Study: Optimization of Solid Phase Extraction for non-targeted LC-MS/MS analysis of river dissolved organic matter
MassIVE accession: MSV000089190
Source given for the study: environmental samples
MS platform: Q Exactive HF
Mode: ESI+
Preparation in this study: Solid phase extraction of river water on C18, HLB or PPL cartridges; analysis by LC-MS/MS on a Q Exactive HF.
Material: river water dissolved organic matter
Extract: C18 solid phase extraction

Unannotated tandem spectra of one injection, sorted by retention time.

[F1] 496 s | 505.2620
74.097, 0.07
145.103, 0.04
211.131, 0.06
229.141, 0.70
255.124, 0.06
255.156, 0.88
299.146, 1.00
303.318, 0.06

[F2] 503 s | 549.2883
74.097, 0.05
94.126, 0.04
159.118, 0.04
218.960, 0.16
229.141, 0.59
255.156, 0.83
299.146, 1.00
299.184, 0.06
303.342, 0.05
405.931, 0.04

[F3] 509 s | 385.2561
74.097, 0.15
161.097, 0.05
185.132, 0.06
218.070, 0.07
294.716, 0.06
367.242, 0.15
385.257, 1.00

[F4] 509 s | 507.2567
59.050, 0.06
74.097, 0.12
112.942, 0.06
131.839, 0.07
219.805, 0.20
219.829, 0.10
257.945, 0.06
406.060, 0.07
483.512, 0.07
507.257, 1.00

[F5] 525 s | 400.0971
57.070, 0.15
70.927, 0.05
74.097, 1.00
116.128, 0.06
220.956, 0.06
220.979, 0.18

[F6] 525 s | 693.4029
129.959, 0.05
154.139, 0.05
154.154, 0.05
221.866, 0.13
298.753, 0.05
394.967, 0.05
563.377, 0.34
621.380, 0.59
635.394, 0.10
693.409, 1.00

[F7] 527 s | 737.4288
75.073, 0.04
121.893, 0.04
194.884, 0.04
621.418, 0.17
679.417, 0.27
737.432, 1.00

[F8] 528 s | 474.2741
57.070, 0.04
74.097, 0.41
90.107, 0.04
122.025, 0.04
123.021, 1.00
179.084, 0.33
235.145, 0.34
303.318, 0.04

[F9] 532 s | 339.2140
61.946, 0.04
66.890, 0.06
81.071, 0.05
216.090, 0.04
252.108, 0.04
303.331, 0.07
321.186, 0.07
339.215, 1.00

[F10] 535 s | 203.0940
109.101, 0.02
119.085, 0.02
133.101, 0.02
147.116, 0.03
157.101, 0.02
159.116, 0.02
160.076, 0.18
175.099, 0.18
188.070, 1.00
203.093, 0.29

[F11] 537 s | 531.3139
74.097, 0.06
144.928, 0.05
155.104, 0.06
303.339, 0.11
355.255, 0.06
473.306, 0.30
513.299, 0.07
531.314, 1.00

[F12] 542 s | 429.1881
68.033, 0.06
69.070, 0.07
74.097, 0.09
132.921, 0.07
175.111, 0.06
218.747, 0.23
303.319, 0.08
429.187, 1.00

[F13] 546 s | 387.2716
68.923, 0.35
74.097, 0.36
95.086, 0.33
119.085, 0.36
149.023, 1.00
150.027, 0.57
161.041, 0.35
175.016, 0.72
181.121, 0.37
331.131, 0.74

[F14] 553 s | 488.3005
57.071, 0.10
74.097, 1.00
107.086, 0.02
119.086, 0.26
135.080, 0.05
135.117, 0.01

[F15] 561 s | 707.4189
117.129, 0.07
191.910, 0.06
218.811, 0.27
249.772, 0.07
303.333, 0.09
400.109, 0.06
432.019, 0.06
563.376, 1.00
635.398, 0.68
707.411, 0.64

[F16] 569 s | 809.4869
209.180, 0.05
579.259, 0.05
679.462, 0.40
737.466, 0.45
751.468, 0.05
809.491, 1.00

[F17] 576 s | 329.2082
67.055, 0.09
69.071, 0.10
81.070, 0.16
98.984, 0.11
107.086, 0.09
119.086, 0.08
159.117, 0.09
187.111, 0.09
311.163, 0.09
329.209, 1.00

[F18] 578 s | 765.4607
69.045, 0.05
210.966, 0.06
217.143, 0.43
260.793, 0.05
261.928, 0.05
303.331, 0.10
621.418, 1.00
693.439, 0.68
765.453, 0.88

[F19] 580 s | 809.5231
89.943, 0.06
303.316, 0.17
303.355, 0.09
366.845, 0.07
388.737, 0.07
655.429, 0.06
737.502, 0.99
809.531, 1.00

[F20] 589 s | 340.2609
57.071, 0.12
59.954, 0.01
74.097, 1.00
98.985, 0.39
116.994, 0.02
155.047, 0.03
165.045, 0.02
217.749, 0.10

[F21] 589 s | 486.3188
57.070, 0.19
59.050, 0.09
74.097, 1.00
115.075, 0.80
161.980, 0.06
417.992, 0.08
475.364, 0.07

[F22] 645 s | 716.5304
57.071, 0.12
59.050, 0.02
74.097, 1.00
89.060, 0.05
133.086, 0.03
217.249, 0.08
245.063, 0.14
246.067, 0.03
303.315, 0.01
306.689, 0.01

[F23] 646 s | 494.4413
57.071, 0.20
71.086, 0.09
74.097, 1.00
98.968, 0.04
214.762, 0.05
283.299, 0.06
303.331, 0.08
320.135, 0.05
472.992, 0.05

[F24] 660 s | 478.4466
57.071, 0.11
74.097, 1.00
96.077, 0.05
139.172, 0.05
229.928, 0.05
303.315, 0.07
426.859, 0.05
435.316, 0.05

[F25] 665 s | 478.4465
57.071, 0.11
74.097, 1.00
115.104, 0.02
303.327, 0.04
411.442, 0.02

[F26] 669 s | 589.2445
217.240, 0.14
217.268, 0.16
303.313, 0.07
303.346, 0.06
457.238, 0.12
485.235, 0.24
513.228, 0.28
529.221, 0.13
545.252, 0.16
589.244, 1.00

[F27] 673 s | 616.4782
57.071, 0.13
73.029, 0.06
74.097, 1.00
101.964, 0.03
184.186, 0.03
291.343, 0.03
303.319, 0.04
359.102, 0.03
384.341, 0.03
479.839, 0.03

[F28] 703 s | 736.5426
57.070, 0.13
74.097, 1.00
155.105, 0.04
211.188, 0.04
279.744, 0.04
383.142, 0.05
403.014, 0.04
439.201, 0.08
495.264, 0.10
551.327, 0.06

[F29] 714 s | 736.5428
57.070, 0.12
74.097, 1.00
303.319, 0.10
303.350, 0.06
495.264, 0.06

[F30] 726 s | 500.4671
57.070, 0.11
74.097, 1.00
95.992, 0.02
210.995, 0.02
303.335, 0.03

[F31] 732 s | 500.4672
57.070, 0.13
74.097, 1.00
163.853, 0.03
198.215, 0.03
216.070, 0.03
217.115, 0.18
217.141, 0.04
303.312, 0.04
303.347, 0.05
321.879, 0.03

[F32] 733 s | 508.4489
57.071, 0.17
71.086, 0.17
74.097, 0.60
98.985, 1.00
113.133, 0.04
116.995, 0.02
129.987, 0.02
218.164, 0.08
303.333, 0.02
372.163, 0.02

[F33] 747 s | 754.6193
57.070, 0.14
71.086, 0.06
74.097, 1.00
89.060, 0.07
123.011, 0.14
229.007, 0.05
352.431, 0.05
373.411, 0.07
694.266, 0.05

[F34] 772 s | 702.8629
90.977, 0.76
125.091, 0.04
158.964, 0.69
202.074, 0.04
226.952, 1.00
294.939, 0.04
303.318, 0.08
303.350, 0.07
304.809, 0.04
442.414, 0.04

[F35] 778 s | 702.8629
58.952, 0.03
90.977, 0.80
158.964, 0.67
180.135, 0.03
209.189, 0.03
226.927, 0.07
226.951, 1.00
294.934, 0.04
303.330, 0.09
362.920, 0.06

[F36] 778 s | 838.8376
64.956, 0.06
90.977, 0.35
140.881, 0.06
158.964, 0.50
226.951, 1.00
281.111, 0.06
362.925, 0.15
558.521, 0.05
692.314, 0.06
824.398, 0.06

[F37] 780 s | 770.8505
79.978, 0.04
89.914, 0.05
90.977, 0.64
158.964, 0.56
226.951, 1.00
261.913, 0.04
362.925, 0.07
379.349, 0.05
658.489, 0.05

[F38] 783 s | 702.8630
82.005, 0.03
90.977, 0.74
158.964, 0.59
226.951, 1.00
297.220, 0.03
303.323, 0.07
362.928, 0.06

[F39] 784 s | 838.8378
90.977, 0.47
158.964, 0.50
226.951, 1.00
294.937, 0.06
362.927, 0.24
508.439, 0.05
547.894, 0.05
551.442, 0.06
747.896, 0.06

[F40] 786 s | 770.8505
90.977, 0.64
158.964, 0.51
226.927, 0.08
226.951, 1.00
362.926, 0.10

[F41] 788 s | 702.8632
90.977, 0.67
158.964, 0.55
223.915, 0.06
226.952, 1.00
275.926, 0.03
362.924, 0.05

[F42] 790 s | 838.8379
72.014, 0.07
90.977, 0.48
158.964, 0.51
226.951, 1.00
294.936, 0.07
303.332, 0.17
362.927, 0.23
379.036, 0.06
643.922, 0.07

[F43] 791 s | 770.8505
90.977, 0.72
101.956, 0.05
158.964, 0.60
223.762, 0.06
226.951, 1.00
362.926, 0.11

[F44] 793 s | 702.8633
90.977, 0.82
158.964, 0.62
199.913, 0.03
226.927, 0.05
226.952, 1.00
294.936, 0.04
303.313, 0.08
361.958, 0.04

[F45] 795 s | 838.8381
89.917, 0.05
90.977, 0.44
110.989, 0.05
158.964, 0.42
226.951, 1.00
291.280, 0.05
303.335, 0.11
362.925, 0.20
430.918, 0.05
479.236, 0.06

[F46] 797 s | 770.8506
86.104, 0.03
90.977, 0.52
98.852, 0.03
103.997, 0.03
118.004, 0.03
158.964, 0.44
223.766, 0.05
226.951, 1.00
362.924, 0.09
658.177, 0.04

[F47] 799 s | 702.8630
78.105, 0.03
90.977, 0.80
158.964, 0.76
226.951, 1.00
303.317, 0.07
303.354, 0.05
329.078, 0.03
362.928, 0.05
440.709, 0.03

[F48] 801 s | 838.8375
71.038, 0.05
90.977, 0.47
158.964, 0.50
226.951, 1.00
294.938, 0.08
303.312, 0.06
303.345, 0.10
315.257, 0.06
362.929, 0.22

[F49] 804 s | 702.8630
90.977, 0.54
107.146, 0.02
158.964, 0.53
226.951, 1.00
226.977, 0.05
303.308, 0.04
303.342, 0.06
362.925, 0.05

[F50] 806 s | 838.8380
62.014, 0.04
90.977, 0.45
158.964, 0.49
162.870, 0.06
226.952, 1.00
299.069, 0.05
303.317, 0.10
303.351, 0.05
362.926, 0.13
365.964, 0.05

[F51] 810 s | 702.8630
90.977, 0.76
158.964, 0.66
226.927, 0.06
226.951, 1.00
226.977, 0.06
303.315, 0.05
303.346, 0.04
362.927, 0.05
589.100, 0.03
648.214, 0.04

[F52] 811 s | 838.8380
90.977, 0.41
158.964, 0.41
226.927, 0.07
226.951, 1.00
294.937, 0.08
303.312, 0.11
303.351, 0.10
362.926, 0.23
430.911, 0.07
684.155, 0.05

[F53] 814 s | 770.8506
90.977, 0.70
107.909, 0.05
132.140, 0.05
158.964, 0.69
226.951, 1.00
303.341, 0.09
362.925, 0.05
375.856, 0.05
513.780, 0.06
722.885, 0.05

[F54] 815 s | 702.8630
56.952, 0.03
90.977, 0.60
158.964, 0.54
226.951, 1.00
303.313, 0.06
303.346, 0.04
311.905, 0.03
362.926, 0.06
371.956, 0.03
514.306, 0.04

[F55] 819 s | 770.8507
90.977, 0.63
158.964, 0.61
226.951, 1.00
334.152, 0.04
362.925, 0.13
658.519, 0.05

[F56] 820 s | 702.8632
83.865, 0.03
90.977, 0.66
158.964, 0.61
210.972, 0.03
211.263, 0.03
226.951, 1.00
299.343, 0.03
362.925, 0.05
424.734, 0.03

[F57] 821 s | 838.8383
59.077, 0.05
72.985, 0.05
90.977, 0.51
158.964, 0.56
226.952, 1.00
303.345, 0.13
362.925, 0.25
430.908, 0.06

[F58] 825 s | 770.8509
90.977, 0.67
133.008, 0.04
158.964, 0.61
213.970, 0.05
226.952, 1.00
362.924, 0.09
450.795, 0.05

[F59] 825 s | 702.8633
90.977, 0.72
158.964, 0.64
159.824, 0.03
159.841, 0.03
223.768, 0.06
226.952, 1.00
362.926, 0.05
427.270, 0.04

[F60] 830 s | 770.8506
59.050, 0.04
90.977, 0.67
158.964, 0.54
226.951, 1.00
303.341, 0.11
362.924, 0.09
514.288, 0.05

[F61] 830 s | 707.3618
56.060, 0.06
217.075, 0.37
303.322, 0.11
557.668, 0.06
587.414, 0.31
639.390, 0.06
657.362, 0.05
707.361, 1.00

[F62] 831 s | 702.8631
90.977, 0.77
158.964, 0.60
226.927, 0.06
226.952, 1.00
244.798, 0.03
362.923, 0.06
392.052, 0.03

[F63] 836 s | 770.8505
90.977, 0.63
130.834, 0.04
158.964, 0.60
216.791, 0.03
217.065, 0.30
226.951, 1.00
285.078, 0.04
303.327, 0.09
362.927, 0.11
403.027, 0.03

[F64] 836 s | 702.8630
65.891, 0.03
90.977, 0.75
158.964, 0.67
226.951, 1.00
226.977, 0.05
294.937, 0.03
303.341, 0.06
362.924, 0.05
465.823, 0.03

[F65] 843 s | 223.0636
55.018, 0.43
73.047, 0.20
91.057, 0.16
138.102, 0.12
149.024, 0.13
187.051, 0.33
205.062, 1.00
207.033, 0.19
209.011, 0.15
223.063, 0.30

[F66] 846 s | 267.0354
73.047, 0.85
85.038, 0.10
91.058, 1.00
229.001, 0.25
247.011, 0.16
249.051, 0.31
252.984, 0.13
265.018, 0.18
267.032, 0.22

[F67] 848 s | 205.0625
55.019, 0.67
57.070, 0.04
109.077, 0.04
111.021, 0.07
149.023, 0.06
149.036, 0.04
159.057, 0.07
162.102, 0.04
187.052, 0.56
205.063, 1.00

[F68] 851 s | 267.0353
73.047, 0.90
91.058, 1.00
220.992, 0.06
227.023, 0.13
229.001, 0.29
247.014, 0.06
251.004, 0.08
252.982, 0.22
265.020, 0.18
267.034, 0.15

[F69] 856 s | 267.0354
73.047, 1.00
91.058, 0.99
211.028, 0.05
227.022, 0.10
229.002, 0.30
248.990, 0.07
251.005, 0.09
252.984, 0.30
265.019, 0.24
267.035, 0.20

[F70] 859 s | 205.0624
55.019, 0.71
105.010, 0.03
111.021, 0.07
133.042, 0.03
149.036, 0.05
159.058, 0.08
162.104, 0.02
167.055, 0.03
187.052, 0.61
205.063, 1.00

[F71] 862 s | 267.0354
73.047, 1.00
91.058, 0.96
225.042, 0.06
227.022, 0.15
229.001, 0.43
248.988, 0.07
251.005, 0.07
252.983, 0.27
265.020, 0.24
267.035, 0.20

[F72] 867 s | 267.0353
73.047, 0.89
91.058, 1.00
211.029, 0.06
227.023, 0.09
229.001, 0.32
247.012, 0.09
249.052, 0.07
252.983, 0.25
265.019, 0.18
267.035, 0.17

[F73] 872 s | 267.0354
73.047, 0.96
91.058, 1.00
223.884, 0.07
227.022, 0.11
229.001, 0.34
247.011, 0.07
249.053, 0.08
252.983, 0.29
265.021, 0.17
267.034, 0.24

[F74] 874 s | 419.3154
57.071, 0.50
71.086, 1.00
85.102, 0.40
89.085, 0.07
144.169, 0.07
149.023, 0.83
174.022, 0.06
336.850, 0.07

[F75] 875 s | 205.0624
55.019, 0.58
105.010, 0.02
111.021, 0.06
133.041, 0.03
149.024, 0.02
149.036, 0.05
159.057, 0.04
167.055, 0.02
187.052, 0.58
205.062, 1.00

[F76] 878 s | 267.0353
73.047, 0.90
91.058, 1.00
211.027, 0.07
227.022, 0.13
229.001, 0.35
247.012, 0.07
249.052, 0.10
252.983, 0.22
265.020, 0.16
267.034, 0.19

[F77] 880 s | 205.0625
55.019, 0.69
111.021, 0.07
133.041, 0.04
149.036, 0.04
159.057, 0.06
162.103, 0.03
164.118, 0.02
167.054, 0.03
187.052, 0.60
205.062, 1.00

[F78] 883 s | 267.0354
61.011, 0.06
73.047, 0.97
91.058, 1.00
211.025, 0.07
227.021, 0.11
229.002, 0.29
249.051, 0.09
252.983, 0.31
265.020, 0.21
267.034, 0.21

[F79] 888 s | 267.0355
73.047, 1.00
91.058, 0.96
222.910, 0.07
225.042, 0.09
227.022, 0.10
229.001, 0.33
247.011, 0.09
252.984, 0.23
265.020, 0.17
267.033, 0.24

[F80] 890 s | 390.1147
62.245, 0.05
72.834, 0.07
88.715, 0.07
122.731, 0.06
150.585, 0.07
165.936, 0.06
219.734, 0.22
260.666, 0.06
283.030, 1.00
285.045, 0.51

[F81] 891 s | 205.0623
55.019, 0.69
105.010, 0.02
111.021, 0.08
133.042, 0.04
149.036, 0.04
159.057, 0.07
167.056, 0.02
183.125, 0.01
187.052, 0.59
205.063, 1.00

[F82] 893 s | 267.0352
73.047, 0.95
91.058, 1.00
211.027, 0.08
227.023, 0.10
229.001, 0.36
247.012, 0.09
251.005, 0.06
252.984, 0.23
265.019, 0.19
267.035, 0.16

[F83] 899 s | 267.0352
73.047, 0.90
91.058, 1.00
211.028, 0.05
227.022, 0.10
229.001, 0.36
247.013, 0.08
251.005, 0.08
252.984, 0.26
265.020, 0.21
267.035, 0.19

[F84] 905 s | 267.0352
73.047, 0.93
91.058, 1.00
225.043, 0.06
227.023, 0.12
229.001, 0.33
247.012, 0.06
251.004, 0.06
252.983, 0.28
265.019, 0.21
267.033, 0.18

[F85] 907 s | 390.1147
219.745, 0.12
283.031, 1.00
285.046, 0.61
301.041, 0.07
303.337, 0.06

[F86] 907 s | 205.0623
55.019, 0.68
105.010, 0.02
111.021, 0.07
121.041, 0.01
133.041, 0.03
149.035, 0.05
159.057, 0.07
167.056, 0.04
187.052, 0.58
205.062, 1.00

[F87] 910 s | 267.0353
73.047, 0.96
91.058, 1.00
225.043, 0.07
227.022, 0.11
229.001, 0.41
247.011, 0.08
251.004, 0.09
252.983, 0.28
265.019, 0.21
267.034, 0.22

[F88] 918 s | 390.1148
194.937, 0.04
266.998, 0.06
283.030, 1.00
285.046, 0.68
301.039, 0.08

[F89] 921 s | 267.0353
73.047, 1.00
91.058, 1.00
225.043, 0.06
227.022, 0.13
229.001, 0.44
247.012, 0.07
251.005, 0.08
252.983, 0.30
265.019, 0.19
267.034, 0.22

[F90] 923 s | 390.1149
52.028, 0.04
283.030, 1.00
285.046, 0.58
301.041, 0.10

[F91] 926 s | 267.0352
73.047, 0.95
91.058, 1.00
211.027, 0.05
227.022, 0.11
229.002, 0.34
247.013, 0.04
251.005, 0.08
252.983, 0.26
265.020, 0.18
267.035, 0.18

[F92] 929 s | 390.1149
88.028, 0.04
171.914, 0.04
200.908, 0.04
267.000, 0.11
269.014, 0.05
273.088, 0.04
283.031, 1.00
285.012, 0.06
285.046, 0.57
301.041, 0.08

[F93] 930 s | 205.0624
55.019, 0.69
67.055, 0.01
105.010, 0.02
111.021, 0.07
133.041, 0.04
149.036, 0.06
159.057, 0.07
167.056, 0.02
187.052, 0.58
205.062, 1.00

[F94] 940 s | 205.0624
55.019, 0.66
105.010, 0.02
111.021, 0.07
121.041, 0.01
133.041, 0.04
149.036, 0.05
159.057, 0.06
167.056, 0.02
187.052, 0.57
205.062, 1.00

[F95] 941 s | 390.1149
73.048, 0.04
266.999, 0.05
267.032, 0.04
269.014, 0.04
282.997, 0.06
283.030, 1.00
285.011, 0.05
285.045, 0.64
301.040, 0.09
322.345, 0.04

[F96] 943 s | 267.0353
73.047, 0.99
91.058, 1.00
225.043, 0.08
227.023, 0.13
229.002, 0.37
247.012, 0.07
251.004, 0.07
252.983, 0.29
265.019, 0.22
267.034, 0.20

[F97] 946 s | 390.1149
267.000, 0.07
267.034, 0.04
268.851, 0.04
282.997, 0.07
283.030, 1.00
285.011, 0.07
285.046, 0.56
301.039, 0.08

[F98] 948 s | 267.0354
73.047, 0.91
91.058, 1.00
211.028, 0.08
225.043, 0.06
227.022, 0.14
229.001, 0.35
251.004, 0.07
252.983, 0.27
265.019, 0.23
267.034, 0.18

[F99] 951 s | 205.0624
55.019, 0.68
105.010, 0.01
111.021, 0.08
121.041, 0.02
133.041, 0.03
149.036, 0.05
159.057, 0.07
167.055, 0.02
187.052, 0.57
205.062, 1.00

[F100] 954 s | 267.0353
73.047, 1.00
91.058, 0.95
211.027, 0.06
225.043, 0.07
227.023, 0.10
229.001, 0.37
251.004, 0.07
252.984, 0.26
265.019, 0.20
267.035, 0.19

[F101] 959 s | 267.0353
73.047, 0.93
91.058, 1.00
211.028, 0.07
227.022, 0.12
229.001, 0.37
247.012, 0.07
251.005, 0.07
252.983, 0.28
265.020, 0.19
267.035, 0.17
